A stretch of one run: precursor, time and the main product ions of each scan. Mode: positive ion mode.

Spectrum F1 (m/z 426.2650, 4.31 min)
    426.269 [0.470]
    409.176 [0.382]
    290.154 [0.460]
    215.150 [0.491]
    214.146 [0.725]
    213.175 [0.877]
    213.163 [1.000]
    176.038 [0.444]
    167.042 [0.889]
    137.067 [0.351]

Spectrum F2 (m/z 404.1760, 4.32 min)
    387.200 [0.543]
    387.149 [0.581]
    386.201 [0.866]
    360.212 [1.000]
    351.055 [0.543]
    347.171 [0.905]
    224.091 [0.686]
    222.080 [0.666]
    219.067 [0.505]
    114.093 [0.638]

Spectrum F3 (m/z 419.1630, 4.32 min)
    402.188 [1.000]
    401.211 [0.416]
    361.184 [0.388]
    320.210 [0.416]
    301.165 [0.851]
    270.042 [0.500]
    263.072 [0.453]
    219.070 [0.851]
    209.173 [0.814]
    114.091 [0.583]

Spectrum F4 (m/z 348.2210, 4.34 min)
    348.219 [0.316]
    336.047 [0.099]
    331.263 [0.106]
    319.243 [0.232]
    318.258 [0.373]
    318.243 [1.000]
    266.151 [0.117]
    261.112 [0.103]
    193.968 [0.117]
    113.087 [0.096]

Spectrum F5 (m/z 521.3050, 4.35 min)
    439.162 [0.574]
    424.260 [0.803]
    395.144 [0.885]
    343.206 [0.754]
    341.245 [0.639]
    314.137 [0.770]
    177.053 [0.557]
    136.069 [0.672]
    129.102 [0.672]
    116.079 [1.000]

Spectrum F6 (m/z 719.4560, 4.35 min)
    714.368 [0.543]
    703.015 [0.557]
    664.256 [0.700]
    574.285 [0.843]
    557.314 [0.685]
    552.096 [0.571]
    529.733 [0.700]
    365.229 [0.800]
    193.060 [0.700]
    193.046 [1.000]

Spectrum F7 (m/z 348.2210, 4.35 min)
    348.224 [0.795]
    319.242 [0.225]
    318.250 [1.000]
    318.238 [0.560]
    303.194 [0.208]
    265.958 [0.304]
    220.101 [0.208]
    179.151 [0.216]
    149.021 [0.278]
    113.086 [0.260]

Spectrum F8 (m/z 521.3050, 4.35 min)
    486.156 [0.662]
    485.215 [0.785]
    464.255 [0.730]
    434.715 [0.631]
    392.232 [1.000]
    345.178 [0.708]
    316.073 [0.862]
    306.071 [0.600]
    231.068 [0.615]
    154.053 [0.600]

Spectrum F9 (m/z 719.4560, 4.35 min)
    591.255 [0.529]
    590.099 [0.972]
    588.055 [1.000]
    574.152 [0.529]
    541.544 [0.557]
    515.281 [0.757]
    413.126 [0.629]
    375.216 [0.557]
    337.194 [0.529]
    308.132 [0.600]

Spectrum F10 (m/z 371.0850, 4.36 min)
    325.108 [0.332]
    264.074 [0.198]
    239.116 [0.189]
    219.082 [0.194]
    181.057 [1.000]
    181.044 [0.872]
    153.060 [0.218]
    133.068 [0.210]
    121.030 [0.204]
    107.052 [0.290]

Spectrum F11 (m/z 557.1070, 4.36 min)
    539.263 [0.467]
    521.242 [0.353]
    496.206 [0.239]
    495.133 [0.209]
    461.269 [0.209]
    433.772 [0.239]
    365.085 [1.000]
    311.187 [0.234]
    215.033 [0.926]
    86.100 [0.214]

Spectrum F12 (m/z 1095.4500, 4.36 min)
    1095.442 [1.000]
    1092.763 [0.104]
    1092.601 [0.123]
    1090.005 [0.123]
    1050.074 [0.205]
    1049.894 [0.129]
    1049.427 [0.104]
    1048.894 [0.153]
    1048.564 [0.100]
    186.076 [0.146]

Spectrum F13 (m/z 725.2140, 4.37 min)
    708.305 [0.340]
    681.418 [0.472]
    681.182 [0.670]
    669.136 [0.613]
    664.233 [0.311]
    577.749 [1.000]
    534.932 [0.651]
    533.196 [0.500]
    399.119 [0.396]
    238.118 [0.434]

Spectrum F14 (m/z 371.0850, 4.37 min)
    329.086 [0.102]
    293.076 [0.137]
    281.083 [0.115]
    265.086 [0.133]
    237.094 [0.120]
    207.082 [0.106]
    181.051 [1.000]
    145.063 [0.099]
    127.057 [0.140]
    99.049 [0.093]

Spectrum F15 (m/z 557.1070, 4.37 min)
    509.229 [0.503]
    463.283 [0.321]
    463.268 [0.281]
    435.267 [0.327]
    366.077 [0.248]
    317.114 [0.242]
    243.135 [0.248]
    229.149 [0.288]
    215.033 [1.000]
    147.051 [0.268]

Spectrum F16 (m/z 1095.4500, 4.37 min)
    1049.578 [0.534]
    1049.423 [0.637]
    1049.243 [1.000]
    1049.090 [0.432]
    1048.925 [0.843]
    1048.751 [0.343]
    1048.333 [0.391]
    1024.396 [0.349]
    1021.734 [0.398]
    915.852 [0.596]

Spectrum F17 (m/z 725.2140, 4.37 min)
    725.223 [1.000]
    679.183 [0.115]
    659.356 [0.161]
    642.299 [0.137]
    624.246 [0.119]
    614.432 [0.135]
    597.378 [0.106]
    442.065 [0.106]
    387.195 [0.111]
    115.038 [0.116]

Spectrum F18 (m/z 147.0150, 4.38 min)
    119.087 [0.179]
    119.054 [0.051]
    115.053 [0.084]
    107.047 [0.066]
    103.059 [0.086]
    92.060 [0.068]
    92.053 [0.054]
    91.055 [1.000]
    65.044 [0.204]
    65.038 [0.085]

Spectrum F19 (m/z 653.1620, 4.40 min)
    590.386 [0.401]
    541.437 [0.378]
    525.234 [0.468]
    515.118 [0.593]
    482.134 [1.000]
    482.109 [0.482]
    376.070 [0.408]
    278.153 [0.438]
    187.126 [0.401]
    145.057 [0.541]

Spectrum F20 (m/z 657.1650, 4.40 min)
    640.425 [0.252]
    640.301 [1.000]
    639.407 [0.330]
    622.289 [0.500]
    458.336 [0.244]
    341.184 [0.259]
    229.165 [0.229]
    215.058 [0.320]
    209.168 [0.219]
    123.082 [0.290]

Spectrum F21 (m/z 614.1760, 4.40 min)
    505.801 [0.338]
    447.194 [0.280]
    447.146 [0.339]
    321.118 [0.323]
    303.110 [0.244]
    303.100 [0.464]
    209.093 [1.000]
    209.081 [0.895]
    113.038 [0.801]
    95.024 [0.338]

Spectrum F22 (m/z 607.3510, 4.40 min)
    590.392 [0.547]
    540.741 [0.500]
    493.365 [0.686]
    402.681 [0.570]
    378.099 [0.651]
    233.127 [0.477]
    199.184 [0.674]
    189.134 [0.686]
    187.083 [0.779]
    177.067 [1.000]

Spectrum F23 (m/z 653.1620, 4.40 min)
    589.386 [0.409]
    586.689 [0.563]
    482.127 [0.555]
    474.207 [0.446]
    454.135 [0.391]
    311.182 [0.491]
    293.116 [0.413]
    288.095 [0.448]
    215.144 [1.000]
    173.060 [0.400]

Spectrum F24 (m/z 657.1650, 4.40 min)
    640.298 [1.000]
    639.424 [0.221]
    624.032 [0.231]
    622.283 [0.214]
    621.411 [0.367]
    617.224 [0.245]
    543.730 [0.228]
    538.399 [0.356]
    463.981 [0.164]
    283.116 [0.253]

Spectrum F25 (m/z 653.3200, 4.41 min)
    636.255 [0.831]
    571.189 [0.627]
    484.680 [0.831]
    445.161 [0.746]
    438.661 [0.695]
    421.311 [0.627]
    407.136 [1.000]
    396.716 [0.915]
    330.079 [0.627]
    167.077 [0.627]

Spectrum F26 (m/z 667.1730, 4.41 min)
    667.181 [1.000]
    650.315 [0.058]
    565.795 [0.056]
    505.370 [0.094]
    450.137 [0.065]
    390.094 [0.085]
    329.089 [0.132]
    320.032 [0.074]
    317.121 [0.060]
    261.144 [0.092]

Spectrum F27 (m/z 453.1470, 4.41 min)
    323.107 [0.258]
    315.197 [0.315]
    303.998 [0.237]
    297.191 [0.309]
    273.199 [0.237]
    269.192 [1.000]
    231.092 [0.263]
    184.073 [0.464]
    157.075 [0.304]
    113.118 [0.253]

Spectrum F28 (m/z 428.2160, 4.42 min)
    387.180 [0.590]
    369.191 [0.524]
    329.195 [0.525]
    328.187 [1.000]
    327.078 [0.385]
    278.112 [0.369]
    226.081 [0.517]
    185.135 [0.427]
    115.099 [0.582]
    114.087 [0.672]

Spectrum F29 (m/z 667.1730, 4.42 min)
    596.224 [0.515]
    532.138 [0.546]
    496.144 [0.687]
    468.167 [0.525]
    413.107 [0.515]
    361.088 [0.858]
    347.082 [0.950]
    329.084 [1.000]
    324.094 [0.523]
    218.063 [0.879]

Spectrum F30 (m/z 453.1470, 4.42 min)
    315.198 [0.657]
    297.194 [0.490]
    291.136 [0.522]
    269.191 [1.000]
    251.181 [0.594]
    244.042 [0.426]
    235.140 [0.442]
    221.138 [0.434]
    115.081 [0.418]
    107.087 [0.426]

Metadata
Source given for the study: cover crops
Preparation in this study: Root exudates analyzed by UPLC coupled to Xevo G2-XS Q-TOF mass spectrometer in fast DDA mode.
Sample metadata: material: root exudate
Dataset: CoverCrop RootExudates LCMS/MS DDA
Accession: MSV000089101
